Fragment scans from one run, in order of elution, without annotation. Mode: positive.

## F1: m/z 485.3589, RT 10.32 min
over 20%: m/z 119.009; 485.356
5 to 20%: m/z 104.992; 411.319; 412.324; 442.121

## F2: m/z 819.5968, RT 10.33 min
over 20%: m/z 819.596
up to 5%: m/z 283.266; 284.268; 815.603; 816.608; 817.608

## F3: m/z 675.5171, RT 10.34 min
over 20%: m/z 675.518
5 to 20%: m/z 449.289; 673.500
up to 5%: m/z 419.253; 450.290; 617.491; 672.424; 673.422

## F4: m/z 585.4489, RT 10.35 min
over 20%: m/z 582.368; 583.397; 585.452
5 to 20%: m/z 453.367; 583.901
up to 5%: m/z 452.360; 456.265; 473.322; 524.504; 558.013; 581.378; 583.494

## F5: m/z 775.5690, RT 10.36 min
over 20%: m/z 775.570
up to 5%: m/z 772.577

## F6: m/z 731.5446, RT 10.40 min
over 20%: m/z 731.543
up to 5%: m/z 419.254; 699.494

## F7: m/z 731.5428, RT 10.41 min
over 20%: m/z 731.544
up to 5%: m/z 728.555

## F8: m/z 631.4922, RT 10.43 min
over 20%: m/z 357.277; 629.473; 629.557; 631.488
5 to 20%: m/z 195.138; 281.055; 405.260; 628.430
up to 5%: m/z 247.170; 355.070; 356.067

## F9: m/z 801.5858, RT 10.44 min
over 20%: m/z 801.585
5 to 20%: m/z 801.502

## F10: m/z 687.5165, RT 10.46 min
over 20%: m/z 687.517
up to 5%: m/z 686.388

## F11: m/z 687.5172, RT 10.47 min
over 20%: m/z 687.518

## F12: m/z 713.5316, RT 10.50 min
over 20%: m/z 713.532
up to 5%: m/z 652.496; 673.478; 674.483; 675.489

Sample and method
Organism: Homo sapiens
Instrument: maXis
Preparation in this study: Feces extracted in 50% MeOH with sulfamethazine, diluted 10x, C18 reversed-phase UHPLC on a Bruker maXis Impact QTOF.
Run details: method: C18 RP-UHPLC, Bruker maXis Impact; treatment: no buffer; clinical group: HIV infection with opioid and methamphetamine addiction; material: feces; extract: 50% methanol
Study: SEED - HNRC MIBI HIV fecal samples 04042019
